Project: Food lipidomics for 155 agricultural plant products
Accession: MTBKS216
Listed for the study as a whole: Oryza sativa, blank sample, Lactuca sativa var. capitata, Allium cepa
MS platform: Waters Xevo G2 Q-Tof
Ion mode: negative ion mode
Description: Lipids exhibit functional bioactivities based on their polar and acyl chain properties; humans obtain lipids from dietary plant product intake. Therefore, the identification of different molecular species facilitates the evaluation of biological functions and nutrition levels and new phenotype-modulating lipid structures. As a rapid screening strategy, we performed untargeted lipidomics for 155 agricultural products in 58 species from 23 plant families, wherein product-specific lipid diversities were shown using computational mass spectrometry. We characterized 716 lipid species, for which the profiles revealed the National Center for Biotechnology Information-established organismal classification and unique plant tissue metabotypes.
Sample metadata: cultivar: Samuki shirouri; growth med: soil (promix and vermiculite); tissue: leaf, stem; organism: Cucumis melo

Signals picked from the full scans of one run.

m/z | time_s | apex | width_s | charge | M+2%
187.9404 | 593 | 3.0e2 | 2 | - | -
221.8454 | 594 | 3.3e2 | 3 | - | -
324.7164 | 594 | 2.5e2 | 2 | - | -
139.0021 | 594 | 5.1e2 | 2 | - | -
672.4689 | 594 | 2.8e2 | 3 | - | -
243.8983 | 594 | 2.6e2 | 3 | - | -
101.9306 | 595 | 2.3e2 | 2 | - | -
734.4483 | 595 | 2.3e2 | 1 | - | -
144.9264 | 595 | 2.2e2 | 2 | - | -
148.0496 | 595 | 2.2e2 | 3 | - | -
130.0416 | 595 | 3.2e2 | 2 | - | -
696.4760 | 595 | 2.1e2 | 2 | - | -
219.8489 | 596 | 3.0e2 | 4 | - | -
144.8767 | 596 | 2.5e2 | 2 | - | -
261.8929 | 596 | 2.3e2 | 2 | - | -
110.0353 | 596 | 2.0e2 | 3 | - | -
320.7155 | 596 | 3.4e2 | 2 | - | -
322.7164 | 596 | 4.6e2 | 4 | - | -
754.4319 | 597 | 3.3e2 | 4 | - | -
696.4603 | 597 | 2.0e2 | 3 | - | -
144.8830 | 598 | 4.0e2 | 2 | - | -
937.5332 | 598 | 5.3e2 | 4 | - | -
672.4754 | 598 | 2.8e2 | 2 | - | -
134.0339 | 598 | 2.4e2 | 2 | - | -
123.0562 | 598 | 2.0e2 | 5 | - | -
131.0376 | 598 | 2.0e2 | 1 | - | -
146.9657 | 599 | 5.6e2 | 3 | - | -
732.4545 | 599 | 4.9e2 | 2 | - | -
952.5245 | 599 | 4.0e2 | 2 | - | -
344.1917 | 599 | 2.3e2 | 3 | - | -
182.8602 | 599 | 2.3e2 | 2 | - | -
299.2049 | 599 | 4.9e2 | 2 | - | -
199.8058 | 599 | 3.8e2 | 3 | - | -
691.4368 | 599 | 5.9e2 | 6 | - | -
137.0361 | 600 | 2.7e2 | 3 | - | -
696.4761 | 600 | 2.5e2 | 4 | - | -
257.8232 | 600 | 2.5e2 | 6 | - | -
937.5552 | 600 | 5.1e2 | 2 | - | -
938.5342 | 600 | 3.4e2 | 1 | - | -
698.4900 | 600 | 2.7e2 | 2 | - | -
672.4594 | 600 | 3.1e2 | 1 | - | -
322.7116 | 600 | 3.1e2 | 5 | - | -
951.5185 | 600 | 2.8e2 | 2 | - | -
112.9989 | 601 | 3.7e2 | 2 | - | -
106.0393 | 601 | 2.5e2 | 1 | - | -
195.8121 | 601 | 6.3e2 | 4 | - | -
938.5471 | 601 | 3.1e2 | 1 | - | -
219.8445 | 601 | 4.8e2 | 4 | - | -
756.4573 | 601 | 3.1e2 | 1 | - | -
300.2117 | 601 | 3.0e2 | 3 | - | -
671.4708 | 602 | 7.5e2 | 6 | - | -
124.0496 | 602 | 2.3e2 | 1 | - | -
148.0485 | 602 | 2.2e2 | 3 | - | -
197.8077 | 602 | 6.8e2 | 5 | - | -
162.8907 | 602 | 2.3e2 | 2 | - | -
694.4553 | 603 | 3.7e2 | 8 | - | -
221.8428 | 603 | 3.6e2 | 5 | - | -
756.4463 | 603 | 5.5e2 | 1 | - | -
299.2043 | 603 | 5.0e2 | 2 | - | -
697.4712 | 603 | 3.7e2 | 2 | - | -
299.1988 | 603 | 7.4e2 | 2 | - | -
144.8818 | 603 | 4.0e2 | 1 | - | -
754.4312 | 603 | 3.4e2 | 4 | - | -
255.8211 | 604 | 2.2e2 | 3 | - | -
695.4554 | 604 | 3.6e2 | 2 | - | -
136.0502 | 604 | 4.1e2 | 2 | - | -
322.7174 | 604 | 4.0e2 | 6 | - | -
937.5350 | 605 | 4.6e2 | 5 | - | -
101.9340 | 605 | 3.5e2 | 2 | - | -
123.0558 | 605 | 3.0e2 | 1 | - | -
951.5338 | 605 | 2.4e2 | 2 | - | -
134.0365 | 605 | 2.4e2 | 3 | - | -
124.0478 | 605 | 2.0e2 | 2 | - | -
110.0391 | 605 | 2.0e2 | 3 | - | -
121.0425 | 605 | 2.1e2 | 2 | - | -
696.4727 | 605 | 2.1e2 | 2 | - | -
692.4435 | 606 | 4.2e2 | 2 | - | -
243.9517 | 606 | 2.2e2 | 2 | - | -
219.8461 | 606 | 5.4e2 | 3 | - | -
939.5303 | 606 | 3.5e2 | 2 | - | -
123.0596 | 606 | 2.9e2 | 2 | - | -
197.8046 | 606 | 6.2e2 | 2 | - | -
693.4538 | 606 | 4.3e2 | 3 | - | -
144.9212 | 606 | 2.9e2 | 2 | - | -
691.4313 | 606 | 3.6e2 | 2 | - | -
697.4801 | 606 | 2.6e2 | 4 | - | -
106.0405 | 606 | 2.1e2 | 2 | - | -
756.4380 | 607 | 2.8e2 | 1 | - | -
136.0441 | 607 | 2.0e2 | 2 | - | -
485.2767 | 607 | 2.6e2 | 2 | - | -
671.4572 | 608 | 5.6e2 | 6 | - | -
146.9607 | 608 | 5.3e2 | 3 | - | -
146.9699 | 608 | 2.8e2 | 2 | - | -
732.4496 | 608 | 4.3e2 | 1 | - | -
121.0398 | 608 | 2.3e2 | 2 | - | -
134.0361 | 608 | 2.0e2 | 4 | - | -
693.4446 | 608 | 7.3e2 | 2 | - | -
695.4696 | 608 | 4.1e2 | 6 | - | -
344.1874 | 608 | 2.0e2 | 4 | - | -
197.8078 | 609 | 6.0e2 | 5 | - | -
